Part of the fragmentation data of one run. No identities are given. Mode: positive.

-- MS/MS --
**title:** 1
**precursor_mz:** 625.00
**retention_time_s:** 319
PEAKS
{331.2097, 100.0}
{563.3787, 93.8}
{408.2357, 41.0}
{114.0919, 36.7}
{292.2274, 36.4}
{288.1971, 29.2}
{564.3804, 27.2}
{238.1581, 27.1}
{310.2377, 26.2}
{472.2565, 21.3}

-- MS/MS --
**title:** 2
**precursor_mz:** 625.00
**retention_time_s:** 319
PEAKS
{331.2097, 100.0}
{563.3779, 93.5}
{408.2359, 61.1}
{114.0914, 35.0}
{292.2277, 31.9}
{472.2569, 31.8}
{564.3814, 27.5}
{226.1591, 27.4}
{238.1593, 25.5}
{310.2381, 23.9}

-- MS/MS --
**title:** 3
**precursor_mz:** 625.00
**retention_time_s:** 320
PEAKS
{563.3779, 100.0}
{331.2094, 97.9}
{408.2359, 85.2}
{472.2563, 45.5}
{114.0917, 36.3}
{226.1590, 35.4}
{564.3807, 28.8}
{238.1590, 21.2}
{409.2373, 20.3}
{332.2138, 19.1}

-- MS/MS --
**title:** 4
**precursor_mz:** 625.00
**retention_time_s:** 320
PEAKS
{408.2354, 100.0}
{563.3786, 96.1}
{331.2099, 94.5}
{472.2572, 70.1}
{226.1593, 41.5}
{114.0918, 38.1}
{472.7592, 28.4}
{564.3804, 27.1}
{409.2381, 26.1}
{238.1600, 17.2}

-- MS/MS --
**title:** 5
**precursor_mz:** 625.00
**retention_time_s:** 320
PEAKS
{472.2566, 100.0}
{408.2356, 82.4}
{563.3780, 77.6}
{331.2094, 76.6}
{226.1591, 38.6}
{472.7578, 36.9}
{114.0916, 35.8}
{564.3806, 23.6}
{409.2381, 20.1}
{263.1266, 17.7}

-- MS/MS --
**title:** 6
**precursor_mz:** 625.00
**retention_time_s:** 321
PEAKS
{472.2567, 100.0}
{331.2095, 69.2}
{563.3776, 63.3}
{408.2362, 59.3}
{472.7582, 41.5}
{114.0918, 40.3}
{226.1592, 34.5}
{238.1586, 22.3}
{431.2266, 21.5}
{263.1271, 20.8}

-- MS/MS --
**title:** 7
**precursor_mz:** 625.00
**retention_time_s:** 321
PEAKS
{472.2567, 100.0}
{331.2099, 85.4}
{563.3782, 84.4}
{114.0918, 61.9}
{408.2354, 45.7}
{226.1586, 45.5}
{472.7585, 42.2}
{238.1597, 38.9}
{431.2255, 38.6}
{91.0548, 30.5}

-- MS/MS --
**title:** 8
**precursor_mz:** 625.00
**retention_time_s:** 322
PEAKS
{563.3783, 100.0}
{331.2094, 79.1}
{114.0918, 63.0}
{472.2576, 53.0}
{238.1590, 51.6}
{431.2264, 39.1}
{226.1596, 37.4}
{123.0806, 32.5}
{112.1128, 31.7}
{135.0808, 31.3}

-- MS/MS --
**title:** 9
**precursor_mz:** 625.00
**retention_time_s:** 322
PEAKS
{563.3780, 100.0}
{331.2095, 49.1}
{114.0921, 47.9}
{238.1594, 47.3}
{226.1591, 38.3}
{387.2003, 35.4}
{564.3814, 30.3}
{576.4106, 27.1}
{135.0809, 27.0}
{123.0808, 26.5}

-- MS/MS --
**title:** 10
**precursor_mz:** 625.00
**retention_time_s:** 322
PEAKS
{563.3781, 100.0}
{114.0920, 46.5}
{226.1587, 44.5}
{238.1593, 43.9}
{387.1995, 37.6}
{331.2089, 32.1}
{576.4093, 30.1}
{564.3815, 28.8}
{321.1661, 26.8}
{112.1125, 23.6}

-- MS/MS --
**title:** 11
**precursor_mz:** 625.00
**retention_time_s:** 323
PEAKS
{563.3783, 100.0}
{226.1589, 74.3}
{114.0918, 63.8}
{238.1591, 58.3}
{387.1987, 53.9}
{576.4092, 50.4}
{321.1683, 38.4}
{135.0810, 37.6}
{123.0809, 36.1}
{112.1128, 34.1}

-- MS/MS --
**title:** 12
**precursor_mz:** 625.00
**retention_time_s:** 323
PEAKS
{226.1597, 100.0}
{114.0918, 99.2}
{563.3773, 85.0}
{387.2002, 80.1}
{576.4105, 70.6}
{321.1679, 66.5}
{238.1587, 62.0}
{123.0812, 49.1}
{112.1127, 45.8}
{135.0805, 40.7}

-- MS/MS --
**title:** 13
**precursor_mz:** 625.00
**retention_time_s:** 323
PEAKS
{114.0915, 100.0}
{226.1592, 90.8}
{387.2003, 71.3}
{576.4093, 64.9}
{321.1678, 55.2}
{238.1586, 47.5}
{123.0807, 46.0}
{288.1964, 44.1}
{112.1124, 42.4}
{91.0545, 40.3}

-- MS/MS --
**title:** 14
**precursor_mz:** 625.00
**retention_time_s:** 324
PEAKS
{114.0920, 100.0}
{288.1960, 73.0}
{226.1592, 68.1}
{576.4093, 59.9}
{387.1991, 54.9}
{321.1671, 51.3}
{123.0809, 49.0}
{112.1125, 46.4}
{238.1589, 42.1}
{309.1686, 42.1}

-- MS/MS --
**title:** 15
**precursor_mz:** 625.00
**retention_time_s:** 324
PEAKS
{114.0916, 100.0}
{288.1966, 83.8}
{451.2776, 64.4}
{226.1593, 51.9}
{91.0549, 44.9}
{123.0811, 44.4}
{507.2491, 44.0}
{576.4091, 43.3}
{321.1676, 43.1}
{309.1687, 41.7}

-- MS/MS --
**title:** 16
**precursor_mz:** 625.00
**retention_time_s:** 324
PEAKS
{114.0916, 100.0}
{451.2776, 79.9}
{288.1964, 65.7}
{494.2693, 59.0}
{507.2495, 56.7}
{123.0812, 42.3}
{226.1594, 40.7}
{91.0542, 39.1}
{112.1125, 37.8}
{279.0948, 35.8}

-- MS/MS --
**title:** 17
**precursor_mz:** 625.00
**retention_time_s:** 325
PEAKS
{114.0920, 100.0}
{494.2716, 93.1}
{451.2786, 79.8}
{507.2499, 67.5}
{238.1599, 42.6}
{494.7724, 42.3}
{226.1596, 39.6}
{123.0808, 37.6}
{91.0542, 37.0}
{133.0864, 35.3}

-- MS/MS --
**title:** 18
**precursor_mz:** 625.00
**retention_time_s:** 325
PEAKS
{494.2705, 100.0}
{114.0918, 48.8}
{494.7711, 43.2}
{238.1595, 34.6}
{226.1593, 27.2}
{133.0881, 25.8}
{507.2516, 25.1}
{123.0811, 22.7}
{262.1627, 20.9}
{451.2784, 18.6}

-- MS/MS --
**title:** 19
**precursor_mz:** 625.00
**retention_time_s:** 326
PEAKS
{494.2697, 100.0}
{494.7717, 43.3}
{114.0915, 33.3}
{238.1595, 29.5}
{226.1586, 23.2}
{133.0872, 22.1}
{123.0812, 19.3}
{495.2730, 14.8}
{230.1904, 13.9}
{228.1657, 13.9}

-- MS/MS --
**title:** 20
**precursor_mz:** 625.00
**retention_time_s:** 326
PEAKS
{494.2703, 100.0}
{494.7725, 42.9}
{114.0916, 37.2}
{238.1600, 35.8}
{226.1599, 22.7}
{123.0807, 21.8}
{230.1914, 21.3}
{133.0868, 19.0}
{495.2739, 18.1}
{228.1674, 17.4}

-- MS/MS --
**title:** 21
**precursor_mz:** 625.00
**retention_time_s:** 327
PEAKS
{494.2696, 100.0}
{114.0917, 61.5}
{238.1596, 56.6}
{494.7726, 44.4}
{123.0812, 43.0}
{230.1914, 37.1}
{226.1589, 35.3}
{223.1359, 31.6}
{604.8957, 29.3}
{222.1285, 28.2}

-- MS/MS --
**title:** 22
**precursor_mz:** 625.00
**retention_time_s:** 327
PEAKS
{114.0919, 100.0}
{238.1593, 89.5}
{494.2712, 77.0}
{123.0809, 72.6}
{240.1750, 71.4}
{226.1595, 52.9}
{604.8958, 52.8}
{230.1910, 51.9}
{223.1354, 50.6}
{222.1278, 48.2}

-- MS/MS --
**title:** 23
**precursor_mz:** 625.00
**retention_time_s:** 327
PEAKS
{114.0917, 100.0}
{240.1755, 95.9}
{238.1599, 92.5}
{123.0806, 86.5}
{604.8967, 60.8}
{223.1363, 56.6}
{226.1595, 56.5}
{230.1913, 52.1}
{222.1284, 49.7}
{605.3990, 46.8}

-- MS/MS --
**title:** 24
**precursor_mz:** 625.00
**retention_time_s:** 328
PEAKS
{114.0920, 100.0}
{238.1596, 89.7}
{240.1745, 80.3}
{123.0809, 72.0}
{604.8966, 52.6}
{226.1596, 49.4}
{135.0814, 44.1}
{292.2273, 41.7}
{105.0705, 39.2}
{230.1901, 38.9}

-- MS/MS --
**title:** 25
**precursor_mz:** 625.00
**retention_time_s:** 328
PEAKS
{238.1590, 100.0}
{114.0918, 93.8}
{240.1748, 75.9}
{123.0807, 63.2}
{226.1582, 51.3}
{604.8966, 46.2}
{577.3928, 42.5}
{210.1484, 40.2}
{135.0804, 40.1}
{605.3970, 38.5}

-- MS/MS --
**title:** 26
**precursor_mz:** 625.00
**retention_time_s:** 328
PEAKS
{114.0920, 100.0}
{238.1596, 93.7}
{240.1748, 63.1}
{564.3629, 61.0}
{123.0814, 55.5}
{226.1593, 52.3}
{604.8962, 45.4}
{577.3934, 44.4}
{376.2077, 44.3}
{228.1658, 40.1}

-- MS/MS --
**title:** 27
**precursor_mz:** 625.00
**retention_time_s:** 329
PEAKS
{114.0917, 100.0}
{564.3627, 91.3}
{238.1592, 83.7}
{376.2067, 60.3}
{226.1584, 54.7}
{240.1743, 53.4}
{451.2795, 52.3}
{123.0810, 48.8}
{577.3948, 44.5}
{309.1683, 42.4}

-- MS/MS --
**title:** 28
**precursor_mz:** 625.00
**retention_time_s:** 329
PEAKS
{114.0920, 100.0}
{564.3633, 96.8}
{451.2776, 77.0}
{376.2067, 65.1}
{238.1593, 64.5}
{226.1599, 55.9}
{309.1677, 45.2}
{577.3944, 44.2}
{240.1752, 42.9}
{123.0807, 42.2}

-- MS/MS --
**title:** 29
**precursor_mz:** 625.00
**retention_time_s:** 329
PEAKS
{114.0918, 100.0}
{451.2786, 84.4}
{564.3620, 72.1}
{376.2071, 45.8}
{238.1588, 45.0}
{226.1593, 44.2}
{230.1912, 40.0}
{135.0811, 39.6}
{123.0808, 39.2}
{228.1641, 38.2}

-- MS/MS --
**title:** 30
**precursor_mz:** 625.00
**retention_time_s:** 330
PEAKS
{114.0920, 100.0}
{516.2827, 73.7}
{451.2774, 72.3}
{226.1596, 48.5}
{564.3613, 47.2}
{230.1905, 45.0}
{228.1655, 44.4}
{210.1482, 44.0}
{238.1591, 43.4}
{123.0806, 42.2}

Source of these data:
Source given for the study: cover crops
Preparation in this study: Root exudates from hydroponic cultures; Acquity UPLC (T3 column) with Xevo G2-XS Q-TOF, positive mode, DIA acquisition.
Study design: Root exudates of 19 cover crop species grown hydroponically were profiled by LC-MS/MS in DIA mode. The design compares exudate chemistry across crop species, with three replicates per species plus QC, prep and water blanks.
Material: root exudate
Setting: hydroponic
Method: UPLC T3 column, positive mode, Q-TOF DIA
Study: CoverCrop RootExudates LCMS/MS DIA
